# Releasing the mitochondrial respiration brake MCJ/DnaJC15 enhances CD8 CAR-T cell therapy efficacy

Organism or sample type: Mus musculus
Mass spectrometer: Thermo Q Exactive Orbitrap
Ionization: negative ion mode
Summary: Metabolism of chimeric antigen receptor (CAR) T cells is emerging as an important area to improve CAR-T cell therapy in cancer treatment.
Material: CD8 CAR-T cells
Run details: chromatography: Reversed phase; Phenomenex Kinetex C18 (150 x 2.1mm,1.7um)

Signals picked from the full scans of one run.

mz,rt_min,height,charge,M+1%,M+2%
731.568,2.26,3.4e5,-,-,-
399.097,2.26,3.0e5,1,40,-
239.165,2.26,2.1e5,-,-,-
854.519,2.26,1.9e5,1,40,-
777.556,2.26,1.7e5,-,-,-
452.294,2.26,1.5e5,-,-,-
363.185,2.26,1.4e5,-,-,-
72.017,2.26,1.3e5,-,-,-
522.391,2.26,1.3e5,-,-,-
424.274,2.26,1.2e5,-,-,-
87.801,2.26,8.4e4,-,-,-
793.486,2.26,8.4e4,-,-,-
385.260,2.26,7.7e4,-,-,-
885.550,2.26,3.3e5,1,51,-
830.519,2.26,2.0e5,-,-,-
313.181,2.26,1.6e5,-,-,-
457.211,2.26,1.3e5,-,-,-
145.051,2.26,7.8e4,-,-,-
126.965,2.27,5.6e5,-,-,-
375.277,2.27,4.1e5,-,-,-
559.385,2.27,2.4e5,-,-,-
509.261,2.27,2.2e5,-,-,-
325.239,2.27,2.1e5,-,-,-
404.328,2.27,2.0e5,-,-,-
698.513,2.27,1.9e5,-,-,-
813.512,2.27,1.3e5,-,-,-
742.539,2.27,1.2e5,-,-,-
912.500,2.27,1.1e5,-,-,-
579.358,2.27,3.8e5,-,-,-
806.498,2.27,3.0e5,-,-,-
760.514,2.27,3.0e5,-,-,-
426.187,2.27,2.7e5,-,-,-
722.513,2.27,2.4e5,-,-,-
773.534,2.27,2.3e5,-,-,-
343.249,2.27,2.2e5,-,-,-
887.565,2.27,1.8e5,1,58,-
612.404,2.27,1.3e5,-,-,-
727.548,2.27,1.1e5,-,-,-
551.362,2.27,1.0e5,-,-,-
375.258,2.27,1.0e5,-,-,-
